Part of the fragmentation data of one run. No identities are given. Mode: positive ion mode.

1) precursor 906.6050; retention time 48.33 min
322.121 | 10 / 344.253 | 11 / 355.111 | 20 / 356.124 | 12 / 387.983 | 36 / 429.168 | 28 / 446.232 | 22 / 479.672 | 15 / 529.211 | 11 / 567.424 | 12 / 606.556 | 11 / 634.654 | 10 / 666.610 | 18 / 706.797 | 13 / 723.600 | 23 / 848.413 | 100 / 888.622 | 16 / 889.591 | 16

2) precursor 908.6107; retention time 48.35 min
184.073 | 48 / 309.353 | 5 / 328.958 | 46 / 329.959 | 99 / 330.960 | 29 / 388.031 | 39 / 389.033 | 100 / 390.034 | 33 / 407.043 | 11 / 430.851 | 5 / 520.294 | 6 / 639.106 | 5 / 707.457 | 16 / 708.456 | 7 / 725.473 | 7 / 753.560 | 6 / 789.205 | 6 / 805.435 | 5

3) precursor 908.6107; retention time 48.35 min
328.950 | 7 / 329.895 | 6 / 331.053 | 5 / 388.114 | 16 / 389.119 | 37 / 390.145 | 12 / 725.664 | 15 / 849.545 | 100 / 850.545 | 25 / 890.149 | 4

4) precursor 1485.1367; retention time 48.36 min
703.601 | 55 / 704.600 | 5 / 780.632 | 8 / 781.718 | 11 / 782.603 | 81 / 796.528 | 10 / 963.619 | 9 / 964.861 | 20 / 965.712 | 100

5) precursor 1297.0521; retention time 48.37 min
104.107 | 41 / 125.000 | 9 / 184.073 | 100 / 594.483 | 10

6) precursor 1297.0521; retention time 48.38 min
576.649 | 5 / 594.572 | 100 / 608.639 | 10 / 703.598 | 98 / 776.950 | 6 / 777.636 | 45 / 806.729 | 30

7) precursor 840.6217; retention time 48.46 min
184.138 | 46 / 309.344 | 19 / 558.781 | 19 / 581.270 | 26 / 625.704 | 15 / 655.667 | 44 / 687.216 | 45 / 724.633 | 21 / 742.707 | 22 / 760.710 | 34 / 766.809 | 21 / 780.584 | 40 / 781.674 | 100 / 782.764 | 14 / 795.432 | 12 / 798.610 | 26 / 822.871 | 60 / 823.734 | 63

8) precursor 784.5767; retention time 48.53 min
183.977 | 100 / 185.024 | 41 / 186.046 | 9 / 447.358 | 5 / 601.249 | 5 / 725.979 | 7 / 741.700 | 5 / 766.548 | 10

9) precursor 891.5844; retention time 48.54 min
329.326 | 4 / 551.359 | 6 / 579.620 | 4 / 585.604 | 10 / 589.526 | 7 / 607.297 | 6 / 629.632 | 29 / 630.419 | 10 / 631.570 | 100 / 681.376 | 7 / 727.039 | 13 / 795.487 | 6 / 815.615 | 6 / 832.569 | 5 / 834.438 | 5 / 835.736 | 15 / 848.617 | 5 / 873.614 | 13

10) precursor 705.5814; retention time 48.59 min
184.073 | 100 / 185.077 | 26 / 186.077 | 11

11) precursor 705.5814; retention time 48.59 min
184.061 | 100 / 185.042 | 30 / 186.030 | 13 / 687.594 | 18

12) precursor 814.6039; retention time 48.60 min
184.066 | 28 / 412.222 | 17 / 520.529 | 8 / 530.560 | 11 / 619.504 | 4 / 629.391 | 10 / 631.827 | 13 / 689.823 | 8 / 716.355 | 100 / 755.464 | 13 / 782.365 | 18 / 784.622 | 14 / 790.561 | 8 / 796.794 | 17 / 812.158 | 7

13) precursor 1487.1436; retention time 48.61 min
125.000 | 11 / 184.073 | 100 / 185.077 | 11

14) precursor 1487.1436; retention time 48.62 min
703.631 | 42 / 704.631 | 48 / 705.637 | 9 / 782.642 | 63 / 783.637 | 78 / 784.645 | 22 / 796.626 | 6 / 797.681 | 10 / 965.692 | 74 / 966.683 | 100 / 967.642 | 34

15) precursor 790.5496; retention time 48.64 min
184.010 | 45 / 496.392 | 5 / 506.595 | 6 / 603.600 | 11 / 604.740 | 12 / 605.681 | 100 / 607.633 | 8 / 632.772 | 5 / 649.512 | 6 / 692.496 | 99 / 731.546 | 30 / 743.482 | 8 / 772.617 | 22 / 773.413 | 4

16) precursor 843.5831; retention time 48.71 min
252.115 | 20 / 380.276 | 26 / 485.253 | 23 / 486.156 | 24 / 528.598 | 40 / 545.043 | 48 / 660.584 | 25 / 661.594 | 26 / 672.489 | 23 / 698.940 | 45 / 707.234 | 33 / 732.516 | 18 / 742.020 | 18 / 783.582 | 63 / 787.487 | 45 / 817.188 | 82 / 825.492 | 100 / 826.695 | 82

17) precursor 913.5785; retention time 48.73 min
184.073 | 38 / 265.007 | 6 / 283.018 | 100 / 284.022 | 31 / 285.023 | 18 / 295.241 | 10 / 313.253 | 17 / 341.304 | 31 / 369.278 | 16 / 630.560 | 5 / 631.554 | 16 / 653.545 | 18

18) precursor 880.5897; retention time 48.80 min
287.346 | 6 / 477.450 | 11 / 502.303 | 11 / 520.310 | 11 / 566.767 | 5 / 574.398 | 5 / 593.591 | 9 / 603.762 | 19 / 621.625 | 5 / 626.869 | 11 / 777.348 | 8 / 793.576 | 10 / 820.566 | 48 / 821.755 | 100 / 823.428 | 15 / 824.438 | 7 / 829.954 | 17 / 862.700 | 10

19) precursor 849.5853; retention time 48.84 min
106.078 | 4 / 120.966 | 18 / 124.037 | 8 / 139.983 | 4 / 184.073 | 44 / 188.026 | 4 / 217.896 | 4 / 222.013 | 100 / 223.015 | 6 / 238.048 | 5 / 325.221 | 5 / 337.839 | 4 / 423.710 | 4 / 650.509 | 12 / 734.103 | 4 / 751.561 | 25 / 757.930 | 5 / 843.657 | 4

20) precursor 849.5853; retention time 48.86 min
221.987 | 36 / 527.410 | 18 / 589.716 | 31 / 610.347 | 21 / 650.493 | 25 / 700.371 | 16 / 707.677 | 17 / 725.387 | 17 / 737.779 | 15 / 748.637 | 19 / 751.707 | 100 / 762.559 | 26 / 763.717 | 21 / 789.494 | 17 / 790.716 | 15 / 831.676 | 27 / 832.773 | 13 / 833.513 | 18

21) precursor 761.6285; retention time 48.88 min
183.992 | 100 / 185.035 | 13 / 503.231 | 4 / 575.649 | 4 / 576.560 | 51 / 622.167 | 7 / 663.518 | 47 / 664.641 | 5 / 703.706 | 28 / 743.507 | 17 / 744.673 | 5 / 761.631 | 7

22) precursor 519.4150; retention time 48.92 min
246.051 | 40 / 265.313 | 100 / 379.030 | 45 / 476.857 | 22 / 504.460 | 32

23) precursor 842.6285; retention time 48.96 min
184.136 | 23 / 361.358 | 48 / 397.345 | 15 / 450.867 | 22 / 476.503 | 19 / 485.445 | 46 / 489.366 | 16 / 543.575 | 16 / 560.536 | 19 / 658.767 | 19 / 705.663 | 34 / 724.560 | 22 / 762.896 | 14 / 768.727 | 21 / 783.592 | 67 / 814.371 | 39 / 815.222 | 14 / 824.965 | 100

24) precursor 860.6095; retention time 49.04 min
184.073 | 100 / 185.076 | 16 / 186.078 | 5 / 207.998 | 25 / 262.051 | 10 / 675.531 | 5

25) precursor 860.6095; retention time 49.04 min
184.173 | 23 / 208.028 | 31 / 258.088 | 19 / 262.028 | 19 / 404.308 | 13 / 600.832 | 11 / 603.673 | 13 / 653.733 | 17 / 675.608 | 100 / 677.454 | 24 / 759.707 | 36 / 773.636 | 73 / 801.771 | 44 / 802.573 | 19 / 841.822 | 11 / 842.621 | 39 / 843.442 | 12 / 852.644 | 18

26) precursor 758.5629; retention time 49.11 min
184.049 | 100 / 185.030 | 17 / 186.039 | 5 / 503.381 | 4 / 740.865 | 4

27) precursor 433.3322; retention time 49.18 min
98.984 | 100 / 208.953 | 18 / 210.950 | 26

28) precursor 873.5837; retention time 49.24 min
184.093 | 10 / 283.030 | 45 / 285.035 | 8 / 589.567 | 21 / 590.806 | 54 / 591.714 | 100 / 593.072 | 7 / 613.606 | 95 / 614.633 | 7 / 631.581 | 10 / 674.551 | 11 / 688.645 | 19 / 690.655 | 7 / 772.549 | 7 / 775.624 | 11 / 786.536 | 51 / 814.859 | 13 / 855.544 | 43

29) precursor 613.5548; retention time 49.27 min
131.117 | 6 / 147.179 | 7 / 157.097 | 6 / 171.103 | 6 / 173.164 | 6 / 185.100 | 9 / 187.180 | 5 / 197.241 | 5 / 203.208 | 21 / 213.180 | 9 / 241.161 | 7 / 269.213 | 100 / 271.215 | 9 / 287.246 | 33 / 325.362 | 7 / 343.220 | 7 / 381.385 | 17 / 557.412 | 8

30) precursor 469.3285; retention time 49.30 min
135.978 | 18 / 140.943 | 5 / 157.173 | 9 / 213.195 | 19 / 221.256 | 8 / 287.090 | 33 / 307.055 | 20 / 329.029 | 14 / 410.267 | 25 / 413.156 | 100 / 414.072 | 23 / 447.774 | 13 / 451.358 | 11

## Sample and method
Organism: Homo sapiens
MS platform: LTQ Orbitrap Velos
Study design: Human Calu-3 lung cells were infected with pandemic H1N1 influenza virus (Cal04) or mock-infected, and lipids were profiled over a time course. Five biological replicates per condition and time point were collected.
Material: cultured lung cells, lipid extract
Extract: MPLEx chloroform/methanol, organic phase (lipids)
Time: 24 h
Method: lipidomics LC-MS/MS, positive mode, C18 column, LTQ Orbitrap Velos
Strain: Calu-3
Treatment: pandemic H1N1 influenza virus (Cal04)
Title: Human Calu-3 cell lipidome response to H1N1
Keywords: omics, lipidomics, H7N9
